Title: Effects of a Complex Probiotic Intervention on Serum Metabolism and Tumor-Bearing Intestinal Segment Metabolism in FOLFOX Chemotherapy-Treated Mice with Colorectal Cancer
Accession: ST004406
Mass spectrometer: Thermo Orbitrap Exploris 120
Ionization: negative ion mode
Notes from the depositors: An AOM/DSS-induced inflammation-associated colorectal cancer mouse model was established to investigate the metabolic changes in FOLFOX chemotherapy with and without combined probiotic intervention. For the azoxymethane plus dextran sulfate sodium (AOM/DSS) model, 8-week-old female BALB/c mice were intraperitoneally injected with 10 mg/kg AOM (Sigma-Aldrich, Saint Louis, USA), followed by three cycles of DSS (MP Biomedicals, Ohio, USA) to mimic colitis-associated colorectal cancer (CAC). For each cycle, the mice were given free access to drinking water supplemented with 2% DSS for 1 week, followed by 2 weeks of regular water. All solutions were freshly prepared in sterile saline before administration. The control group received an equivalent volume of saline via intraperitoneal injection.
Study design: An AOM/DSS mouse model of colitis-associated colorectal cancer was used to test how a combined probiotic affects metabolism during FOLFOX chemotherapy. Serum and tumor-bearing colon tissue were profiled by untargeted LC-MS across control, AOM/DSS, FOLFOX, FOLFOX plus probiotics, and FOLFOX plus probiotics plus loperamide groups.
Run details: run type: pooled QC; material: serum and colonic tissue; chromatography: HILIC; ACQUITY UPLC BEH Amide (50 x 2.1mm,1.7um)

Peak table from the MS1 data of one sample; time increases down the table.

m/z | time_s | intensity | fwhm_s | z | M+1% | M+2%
978.012 | 76 | 3.4e5 | 31 | 1 | 37 | -
498.989 | 76 | 3.0e5 | 24 | - | - | -
783.669 | 76 | 2.9e5 | 30 | - | - | -
499.654 | 76 | 2.8e5 | 21 | - | - | -
943.343 | 76 | 2.3e5 | 30 | - | - | -
926.341 | 76 | 2.3e5 | 29 | - | - | -
517.988 | 76 | 2.0e5 | 31 | - | - | -
640.331 | 76 | 2.0e5 | 19 | - | - | -
202.108 | 76 | 1.9e5 | 6 | - | - | -
552.657 | 76 | 1.8e5 | 25 | - | - | -
925.010 | 76 | 1.8e5 | 30 | - | - | -
301.981 | 76 | 1.6e5 | 18 | - | - | -
1019.004 | 76 | 1.4e5 | 21 | - | - | -
550.660 | 76 | 1.3e5 | 9 | - | - | -
873.666 | 76 | 1.3e5 | 7 | - | - | -
804.665 | 76 | 1.1e5 | 13 | - | - | -
428.318 | 76 | 1.1e5 | 5 | - | - | -
783.003 | 76 | 4.0e5 | 31 | - | - | -
1048.684 | 76 | 2.5e5 | 29 | - | - | -
977.347 | 76 | 2.3e5 | 31 | 1 | 35 | -
1104.016 | 76 | 2.2e5 | 30 | - | - | -
786.996 | 76 | 2.0e5 | 31 | - | - | -
1012.760 | 76 | 1.9e5 | 8 | - | - | -
903.258 | 76 | 1.6e5 | 29 | - | - | -
157.027 | 76 | 1.6e5 | 5 | - | - | -
781.006 | 76 | 1.5e5 | 6 | - | - | -
1169.772 | 76 | 1.4e5 | 25 | - | - | -
643.658 | 76 | 1.3e5 | 15 | - | - | -
948.743 | 76 | 1.3e5 | 10 | - | - | -
257.077 | 77 | 4.8e5 | 5 | - | - | -
514.283 | 77 | 3.2e5 | 10 | 1 | 40 | -
819.669 | 77 | 1.5e5 | 17 | - | - | -
500.986 | 77 | 1.4e5 | 14 | - | - | -
1013.010 | 77 | 1.3e5 | 24 | - | - | -
182.003 | 77 | 1.2e5 | 10 | - | - | -
293.053 | 78 | 3.2e5 | 5 | - | - | -
930.758 | 78 | 2.7e5 | 29 | - | - | -
981.008 | 78 | 1.7e5 | 30 | - | - | -
1184.020 | 78 | 1.2e5 | 9 | - | - | -
661.326 | 78 | 1.2e5 | 5 | - | - | -
1090.265 | 78 | 1.0e5 | 4 | - | - | -
1025.509 | 78 | 9.9e4 | 3 | - | - | -
1172.016 | 78 | 9.7e4 | 5 | - | - | -
553.323 | 78 | 1.8e5 | 29 | - | - | -
292.069 | 78 | 1.8e5 | 5 | - | - | -
586.662 | 78 | 1.3e5 | 8 | - | - | -
1049.681 | 78 | 1.2e5 | 13 | - | - | -
323.089 | 78 | 1.1e5 | 3 | - | - | -
641.661 | 79 | 2.0e5 | 15 | - | - | -
607.658 | 79 | 8.4e4 | 5 | - | - | -
834.009 | 80 | 2.1e5 | 27 | - | - | -
929.261 | 80 | 1.5e5 | 27 | - | - | -
189.066 | 80 | 1.4e5 | 3 | - | - | -
1049.514 | 80 | 1.2e5 | 3 | - | - | -
1067.261 | 80 | 7.5e4 | 5 | - | - | -
942.261 | 80 | 1.2e5 | 15 | - | - | -
971.012 | 80 | 8.4e4 | 7 | - | - | -
944.757 | 81 | 3.2e5 | 29 | - | - | -
240.035 | 81 | 1.4e5 | 6 | - | - | -
1186.018 | 81 | 1.2e5 | 14 | - | - | -
621.996 | 81 | 1.2e5 | 5 | - | - | -
182.949 | 81 | 1.1e5 | 15 | - | - | -
1052.012 | 82 | 7.5e5 | 31 | - | - | -
1017.342 | 82 | 4.5e5 | 29 | - | - | -
731.997 | 82 | 2.3e5 | 30 | - | - | -
1063.267 | 82 | 1.3e5 | 9 | - | - | -
819.004 | 82 | 1.3e5 | 15 | - | - | -
1090.763 | 82 | 1.2e5 | 7 | - | - | -
229.047 | 82 | 1.0e6 | 10 | - | - | -
1016.011 | 82 | 5.0e5 | 31 | - | - | -
1035.675 | 82 | 2.4e5 | 30 | - | - | -
123.949 | 82 | 2.2e5 | 31 | - | - | -
891.505 | 82 | 1.8e5 | 29 | - | - | -
931.506 | 82 | 1.0e5 | 5 | 2 | 125 | -
728.003 | 82 | 9.5e4 | 4 | - | - | -
836.749 | 82 | 8.9e4 | 7 | - | - | -
1079.013 | 83 | 2.6e5 | 30 | - | - | -
1157.019 | 83 | 1.6e5 | 26 | - | - | -
676.996 | 83 | 1.5e5 | 31 | - | - | -
659.054 | 83 | 1.5e5 | 34 | - | - | -
890.007 | 83 | 1.4e5 | 9 | - | - | -
1055.340 | 84 | 2.0e5 | 31 | - | - | -
1053.675 | 84 | 1.6e5 | 30 | - | - | -
732.496 | 84 | 1.5e5 | 20 | - | - | -
1026.012 | 84 | 1.2e5 | 11 | - | - | -
1010.011 | 84 | 1.1e5 | 9 | - | - | -
839.255 | 84 | 9.3e4 | 4 | - | - | -
892.004 | 85 | 2.0e5 | 28 | - | - | -
783.502 | 85 | 1.7e5 | 29 | - | - | -
915.511 | 85 | 1.5e5 | 24 | - | - | -
313.237 | 85 | 1.1e5 | 9 | - | - | -
1032.015 | 85 | 1.0e5 | 5 | - | - | -
182.003 | 85 | 1.0e5 | 9 | - | - | -
1156.520 | 85 | 9.2e4 | 8 | - | - | -
1147.763 | 85 | 8.7e4 | 8 | - | - | -
943.010 | 86 | 5.9e5 | 30 | - | - | -
1032.347 | 86 | 3.1e5 | 29 | - | - | -
496.295 | 86 | 2.6e5 | 11 | - | - | -
1077.016 | 86 | 2.4e5 | 29 | - | - | -
809.534 | 86 | 2.0e5 | 15 | 1 | 50 | -
1009.763 | 86 | 2.0e5 | 29 | - | - | -
946.672 | 86 | 1.8e5 | 31 | - | - | -
163.039 | 86 | 1.8e5 | 16 | - | - | -
498.291 | 86 | 1.6e5 | 11 | - | - | -
460.318 | 86 | 1.5e5 | 10 | - | - | -
1077.764 | 86 | 1.0e5 | 9 | - | - | -
839.001 | 86 | 5.1e5 | 31 | - | - | -
1014.013 | 86 | 3.6e5 | 30 | - | - | -
1052.343 | 86 | 2.1e5 | 32 | - | - | -
1170.271 | 86 | 1.9e5 | 29 | - | - | -
1037.008 | 86 | 1.7e5 | 30 | - | - | -
1015.678 | 86 | 1.5e5 | 30 | - | - | -
976.681 | 86 | 1.4e5 | 26 | - | - | -
605.661 | 86 | 1.4e5 | 17 | - | - | -
108.919 | 86 | 1.3e5 | 29 | - | - | -
1183.521 | 86 | 1.1e5 | 8 | - | - | -
944.508 | 87 | 9.4e5 | 31 | 1 | 79 | -
1050.014 | 87 | 6.2e5 | 31 | - | - | -
837.565 | 87 | 5.2e5 | 13 | - | - | -
231.045 | 87 | 3.5e5 | 9 | - | - | -
917.507 | 87 | 2.9e5 | 29 | - | - | -
1012.259 | 87 | 2.1e5 | 29 | - | - | -
876.002 | 87 | 1.9e5 | 29 | - | - | -
867.609 | 87 | 1.3e5 | 10 | - | - | -
623.994 | 87 | 1.3e5 | 21 | - | - | -
587.327 | 87 | 1.1e5 | 19 | - | - | -
918.254 | 87 | 8.9e4 | 6 | - | - | -
873.666 | 87 | 8.8e4 | 8 | - | - | -
943.509 | 88 | 6.8e5 | 30 | - | - | -
980.010 | 88 | 5.4e5 | 31 | - | - | -
945.256 | 88 | 3.3e5 | 29 | - | - | -
1010.262 | 88 | 2.4e5 | 23 | 2 | 122 | -
941.512 | 88 | 2.4e5 | 29 | - | - | -
928.339 | 88 | 1.8e5 | 31 | - | - | -
920.502 | 88 | 1.6e5 | 8 | - | - | -
892.504 | 88 | 1.6e5 | 25 | - | - | -
979.676 | 88 | 1.5e5 | 29 | - | - | -
949.000 | 88 | 1.3e5 | 11 | - | - | -
1009.266 | 88 | 1.2e5 | 19 | - | - | -
692.001 | 88 | 1.2e5 | 8 | - | - | -
1117.765 | 88 | 9.8e4 | 5 | 2 | 146 | -
1052.678 | 88 | 5.9e5 | 31 | - | - | -
1053.009 | 88 | 3.3e5 | 31 | - | - | -
1013.348 | 88 | 3.0e5 | 29 | 1 | 45 | -
947.503 | 88 | 2.8e5 | 31 | 1 | 59 | -
1077.514 | 88 | 2.3e5 | 30 | 2 | 117 | -
766.001 | 88 | 2.1e5 | 30 | - | - | -
1172.267 | 88 | 2.1e5 | 29 | 2 | 98 | -
903.757 | 88 | 2.0e5 | 27 | 2 | 126 | -
1159.016 | 88 | 2.0e5 | 29 | 2 | 95 | -
1065.262 | 88 | 1.9e5 | 29 | - | - | -
1063.763 | 88 | 1.7e5 | 11 | - | - | -
837.751 | 88 | 1.5e5 | 25 | 2 | 97 | -
1157.518 | 88 | 1.4e5 | 30 | - | - | -
1037.674 | 88 | 1.3e5 | 5 | - | - | -
731.331 | 88 | 1.2e5 | 12 | - | - | -
1011.009 | 88 | 1.0e5 | 15 | - | - | -
1172.018 | 88 | 9.9e4 | 9 | - | - | -
287.089 | 88 | 9.7e4 | 5 | - | - | -
929.670 | 88 | 9.2e4 | 7 | - | - | -
839.580 | 89 | 1.4e6 | 15 | 1 | 56 | -
838.567 | 89 | 3.0e5 | 12 | - | - | -
931.757 | 89 | 2.9e5 | 24 | 2 | 103 | -
1185.018 | 89 | 1.9e5 | 21 | - | - | -
785.998 | 89 | 1.8e5 | 29 | - | - | -
766.666 | 89 | 1.7e5 | 29 | - | - | -
1091.267 | 89 | 1.7e5 | 26 | - | - | -
1015.010 | 89 | 1.7e5 | 21 | - | - | -
970.508 | 89 | 1.6e5 | 6 | - | - | -
1186.517 | 89 | 1.5e5 | 23 | - | - | -
782.504 | 89 | 1.4e5 | 23 | - | - | -
1079.260 | 89 | 1.2e5 | 10 | 2 | 97 | -
781.670 | 89 | 1.2e5 | 16 | 3 | 136 | -
211.000 | 89 | 9.9e4 | 5 | - | - | -
202.108 | 89 | 9.4e4 | 7 | - | - | -
1014.680 | 90 | 4.5e5 | 30 | - | - | -
942.012 | 90 | 4.4e5 | 29 | 2 | 95 | -
1105.014 | 90 | 3.0e5 | 26 | - | - | -
983.338 | 90 | 2.6e5 | 31 | - | - | -
925.675 | 90 | 2.3e5 | 26 | - | - | -
767.332 | 90 | 2.2e5 | 21 | - | - | -
1012.014 | 90 | 2.1e5 | 12 | - | - | -
980.341 | 90 | 2.0e5 | 11 | - | - | -
902.759 | 90 | 2.0e5 | 21 | - | - | -
1145.765 | 90 | 1.9e5 | 26 | - | - | -
1092.760 | 90 | 1.6e5 | 11 | - | - | -
947.338 | 90 | 1.4e5 | 21 | - | - | -
1156.020 | 90 | 1.4e5 | 4 | - | - | -
1143.767 | 90 | 1.4e5 | 19 | - | - | -
170.022 | 90 | 1.1e5 | 13 | - | - | -
1049.514 | 90 | 1.0e5 | 9 | - | - | -
158.033 | 90 | 1.6e6 | 5 | - | - | -
1033.013 | 90 | 3.7e5 | 30 | 1 | 33 | 89
196.047 | 90 | 2.6e5 | 4 | - | - | -
1011.262 | 90 | 2.6e5 | 29 | - | - | -
871.341 | 90 | 2.5e5 | 24 | - | - | -
351.056 | 90 | 2.4e5 | 4 | - | - | -
835.008 | 90 | 2.3e5 | 31 | - | - | -
1158.517 | 90 | 2.3e5 | 18 | 1 | 82 | 53
1049.016 | 90 | 2.3e5 | 30 | 3 | 177 | -
220.031 | 90 | 2.1e5 | 6 | - | - | -
658.663 | 90 | 2.0e5 | 31 | - | - | -
943.260 | 90 | 1.9e5 | 30 | - | - | -
1016.342 | 90 | 1.9e5 | 29 | 3 | 246 | -
1064.763 | 90 | 1.8e5 | 26 | - | - | -
905.754 | 90 | 1.8e5 | 27 | 2 | 104 | -
1013.259 | 90 | 1.6e5 | 28 | 2 | 85 | -
1081.010 | 90 | 1.5e5 | 24 | - | - | -
836.338 | 90 | 1.4e5 | 23 | - | - | -
1184.020 | 90 | 1.4e5 | 14 | - | - | -
1023.512 | 90 | 1.4e5 | 7 | - | - | -
1107.511 | 90 | 1.3e5 | 12 | - | - | -
519.244 | 90 | 1.3e5 | 3 | - | - | -
799.339 | 90 | 1.3e5 | 23 | - | - | -
194.010 | 90 | 1.2e5 | 3 | - | - | -
150.886 | 90 | 1.1e5 | 4 | - | - | -
1118.764 | 90 | 1.1e5 | 11 | 2 | 122 | -
868.614 | 90 | 1.0e5 | 6 | - | - | -
140.009 | 91 | 1.1e6 | 5 | - | - | -
837.004 | 91 | 6.1e5 | 31 | 2 | 89 | -
1053.343 | 91 | 4.8e5 | 31 | - | - | -
931.258 | 91 | 3.1e5 | 29 | - | - | -
801.336 | 91 | 2.8e5 | 30 | - | - | -
1079.511 | 91 | 2.4e5 | 29 | - | - | -
916.010 | 91 | 2.4e5 | 21 | - | - | -
818.338 | 91 | 1.9e5 | 7 | - | - | -
930.009 | 91 | 1.7e5 | 9 | - | - | -
1005.684 | 91 | 1.7e5 | 4 | 1 | 69 | -
1103.018 | 91 | 1.7e5 | 29 | - | - | -
1050.348 | 91 | 1.7e5 | 29 | - | - | -
984.004 | 91 | 1.6e5 | 31 | - | - | -
1090.267 | 91 | 1.6e5 | 15 | - | - | -
605.661 | 91 | 1.3e5 | 10 | - | - | -
1172.516 | 91 | 1.2e5 | 17 | - | - | -
152.883 | 91 | 1.1e5 | 6 | - | - | -
869.622 | 91 | 1.1e5 | 7 | - | - | -
981.341 | 92 | 4.9e5 | 31 | 1 | 26 | -
874.668 | 92 | 3.5e5 | 27 | - | - | -
1171.268 | 92 | 2.8e5 | 17 | - | - | -
946.254 | 92 | 2.6e5 | 30 | - | - | -
1050.515 | 92 | 2.2e5 | 29 | 2 | 176 | -
1052.512 | 92 | 2.2e5 | 7 | - | - | -
933.255 | 92 | 1.8e5 | 29 | 2 | 77 | -
981.672 | 92 | 1.7e5 | 23 | - | - | -
1131.016 | 92 | 1.3e5 | 15 | 1 | 97 | 74
906.603 | 92 | 1.0e5 | 7 | - | - | -
311.221 | 92 | 1.7e6 | 8 | 1 | 21 | -
784.501 | 92 | 2.2e5 | 24 | 1 | 75 | 47
919.006 | 92 | 2.2e5 | 29 | - | - | -
1158.018 | 92 | 2.2e5 | 28 | - | - | -
729.500 | 92 | 2.1e5 | 26 | - | - | -
1065.762 | 92 | 2.0e5 | 15 | - | - | -
731.498 | 92 | 2.0e5 | 29 | - | - | -
1184.519 | 92 | 1.7e5 | 27 | 1 | 104 | -
931.007 | 92 | 1.6e5 | 20 | - | - | -
1064.265 | 92 | 1.5e5 | 28 | - | - | -
941.013 | 92 | 1.5e5 | 29 | - | - | -
890.008 | 92 | 1.4e5 | 13 | 2 | 134 | -
355.983 | 92 | 1.2e5 | 7 | - | - | -
131.071 | 92 | 1.2e5 | 6 | - | - | -
804.665 | 92 | 1.1e5 | 5 | - | - | -
1160.015 | 93 | 2.3e5 | 19 | 1 | 48 | -
786.331 | 93 | 2.0e5 | 32 | - | - | -
1146.265 | 93 | 1.5e5 | 27 | 2 | 117 | -
1018.340 | 93 | 1.2e5 | 10 | 3 | 223 | -
768.583 | 93 | 1.1e5 | 6 | - | - | -
923.572 | 93 | 9.7e4 | 5 | - | - | -
903.588 | 93 | 8.9e4 | 5 | - | - | -
944.674 | 94 | 2.3e5 | 30 | - | - | -
916.508 | 94 | 2.2e5 | 29 | - | - | -
1080.011 | 94 | 2.1e5 | 30 | - | - | -
893.003 | 94 | 1.5e5 | 23 | - | - | -
921.573 | 94 | 1.4e5 | 9 | - | - | -
657.998 | 94 | 1.3e5 | 27 | - | - | -
1187.514 | 94 | 1.1e5 | 7 | - | - | -
94.294 | 94 | 1.1e5 | 7 | - | - | -
906.006 | 94 | 9.0e4 | 11 | - | - | -
833.628 | 94 | 5.9e5 | 10 | 1 | 52 | -
305.053 | 94 | 3.7e5 | 6 | - | - | -
94.183 | 94 | 2.1e5 | 11 | - | - | -
907.601 | 94 | 1.7e5 | 11 | - | - | -
1144.267 | 94 | 1.6e5 | 29 | - | - | -
137.024 | 94 | 1.1e5 | 9 | - | - | -
294.178 | 94 | 9.9e4 | 7 | - | - | -
470.279 | 94 | 9.5e4 | 7 | - | - | -
93.959 | 94 | 8.9e4 | 5 | - | - | -
657.331 | 94 | 8.0e4 | 7 | - | - | -
905.600 | 95 | 2.3e5 | 11 | - | - | -
1171.768 | 95 | 2.2e5 | 29 | - | - | -
906.752 | 95 | 1.3e5 | 9 | - | - | -
307.050 | 95 | 1.1e5 | 3 | - | - | -
167.033 | 95 | 1.0e5 | 3 | - | - | -
871.687 | 95 | 1.0e5 | 6 | - | - | -
824.628 | 95 | 7.9e4 | 4 | - | - | -
1063.265 | 96 | 1.4e5 | 4 | - | - | -
815.581 | 96 | 1.2e5 | 8 | - | - | -
743.553 | 96 | 1.1e5 | 5 | - | - | -
924.343 | 96 | 1.1e5 | 8 | - | - | -
728.003 | 96 | 1.1e5 | 3 | - | - | -
930.259 | 96 | 2.8e5 | 28 | - | - | -
730.998 | 96 | 2.5e5 | 10 | - | - | -
1106.513 | 96 | 1.9e5 | 31 | - | - | -
819.668 | 96 | 1.1e5 | 5 | - | - | -
1020.003 | 97 | 1.2e5 | 8 | - | - | -
904.756 | 98 | 2.3e5 | 29 | - | - | -
1103.517 | 98 | 1.5e5 | 28 | - | - | -
1077.765 | 98 | 1.2e5 | 5 | - | - | -
918.505 | 98 | 2.7e5 | 29 | - | - | -
1106.013 | 98 | 2.5e5 | 29 | 1 | 85 | -
640.330 | 98 | 1.4e5 | 8 | - | - | -
606.992 | 98 | 1.0e5 | 4 | - | - | -
839.253 | 98 | 9.9e4 | 4 | - | - | -
944.009 | 99 | 1.0e6 | 31 | - | - | -
947.004 | 99 | 4.6e5 | 30 | 1 | 75 | -
838.502 | 99 | 4.3e5 | 30 | - | - | -
1170.770 | 99 | 2.1e5 | 29 | - | - | -
1104.517 | 99 | 1.9e5 | 30 | - | - | -
1012.684 | 99 | 1.7e5 | 31 | - | - | -
837.258 | 99 | 1.4e5 | 28 | - | - | -
623.328 | 99 | 1.3e5 | 5 | - | - | -
301.981 | 99 | 1.0e5 | 6 | - | - | -
106.922 | 99 | 9.7e4 | 8 | - | - | -
1034.344 | 100 | 3.2e5 | 31 | - | - | -
730.499 | 100 | 2.5e5 | 10 | - | - | -
1053.507 | 100 | 1.7e5 | 29 | - | - | -
1160.512 | 100 | 1.5e5 | 5 | - | - | -
660.660 | 100 | 1.1e5 | 4 | - | - | -
551.326 | 100 | 1.1e5 | 5 | - | - | -
222.025 | 100 | 5.9e5 | 3 | - | - | -
1054.009 | 100 | 5.6e5 | 31 | - | - | -
982.007 | 100 | 4.1e5 | 31 | - | - | -
315.208 | 100 | 2.4e5 | 25 | - | - | -
917.008 | 100 | 2.3e5 | 30 | - | - | -
1105.515 | 100 | 2.2e5 | 29 | - | - | -
920.004 | 100 | 1.9e5 | 10 | - | - | -
319.239 | 100 | 1.5e5 | 22 | - | - | -
81.948 | 101 | 1.7e6 | 3 | - | - | -
172.097 | 101 | 1.7e6 | 3 | - | - | -
202.108 | 101 | 1.6e6 | 3 | - | - | -
579.388 | 101 | 1.4e6 | 2 | - | - | -
71.014 | 101 | 1.3e6 | 3 | - | - | -
117.055 | 101 | 1.1e6 | 3 | - | - | -
361.201 | 101 | 1.1e6 | 4 | - | - | -
273.170 | 101 | 7.2e5 | 3 | - | - | -
149.045 | 101 | 6.1e5 | 2 | - | - | -
70.946 | 101 | 5.6e5 | 31 | - | - | -
72.943 | 101 | 4.7e5 | 31 | - | - | -
137.035 | 101 | 3.9e5 | 5 | - | - | -
945.340 | 101 | 3.4e5 | 18 | - | - | -
116.035 | 101 | 2.9e5 | 13 | - | - | -
105.019 | 101 | 2.5e5 | 22 | - | - | -
110.898 | 102 | 1.3e6 | 3 | - | - | -
819.614 | 102 | 1.3e6 | 3 | 1 | 53 | 76
215.032 | 102 | 1.1e6 | 10 | - | - | -
275.093 | 102 | 1.1e6 | 2 | - | - | -
779.579 | 102 | 9.3e5 | 4 | 1 | 46 | 39
136.891 | 102 | 8.9e5 | 5 | - | - | -
655.423 | 102 | 8.9e5 | 3 | - | - | -
74.024 | 102 | 8.5e5 | 3 | - | - | -
443.255 | 102 | 8.3e5 | 3 | - | - | -
144.045 | 102 | 6.8e5 | 2 | - | - | -
817.598 | 102 | 6.8e5 | 3 | 1 | 42 | -
209.031 | 102 | 6.4e5 | 2 | - | - | -
137.986 | 102 | 6.4e5 | 2 | - | - | -
287.089 | 102 | 5.7e5 | 4 | - | - | -
789.568 | 102 | 4.5e5 | 6 | - | - | -
163.840 | 102 | 4.4e5 | 4 | - | - | -
99.045 | 102 | 3.4e5 | 3 | - | - | -
157.061 | 102 | 3.0e5 | 8 | - | - | -
309.206 | 102 | 2.8e5 | 7 | - | - | -
317.224 | 102 | 2.5e5 | 15 | - | - | -
375.182 | 102 | 1.7e5 | 3 | - | - | -
761.535 | 102 | 1.5e6 | 2 | 1 | 73 | -
793.591 | 102 | 1.5e6 | 4 | 1 | 39 | 37
395.098 | 102 | 1.2e6 | 3 | - | - | -
947.574 | 102 | 1.2e6 | 2 | 1 | 60 | -
791.579 | 102 | 1.1e6 | 5 | - | - | -
191.019 | 102 | 1.1e6 | 8 | - | - | -
250.107 | 102 | 9.3e5 | 3 | - | - | -
85.063 | 102 | 9.0e5 | 3 | - | - | -
119.946 | 102 | 8.4e5 | 4 | - | - | -
823.521 | 102 | 8.1e5 | 5 | - | - | -
82.282 | 102 | 7.6e5 | 5 | - | - | -
839.496 | 102 | 7.6e5 | 4 | 1 | 43 | 62
296.098 | 102 | 7.2e5 | 6 | - | - | -
332.075 | 102 | 7.2e5 | 3 | - | - | -
122.975 | 102 | 6.3e5 | 8 | - | - | -
303.011 | 102 | 6.1e5 | 4 | - | - | -
165.019 | 102 | 5.5e5 | 4 | - | - | -
227.043 | 102 | 4.8e5 | 12 | - | - | -
790.569 | 102 | 4.2e5 | 5 | - | - | -
85.175 | 102 | 4.2e5 | 3 | - | - | -
217.029 | 102 | 4.1e5 | 8 | - | - | -
919.591 | 102 | 4.1e5 | 3 | - | - | -
228.992 | 102 | 4.0e5 | 8 | - | - | -
230.024 | 102 | 3.5e5 | 9 | - | - | -
749.534 | 102 | 3.4e5 | 3 | - | - | -
226.056 | 102 | 3.4e5 | 3 | - | - | -
231.027 | 102 | 3.2e5 | 6 | - | - | -
835.636 | 102 | 3.1e5 | 3 | - | - | -
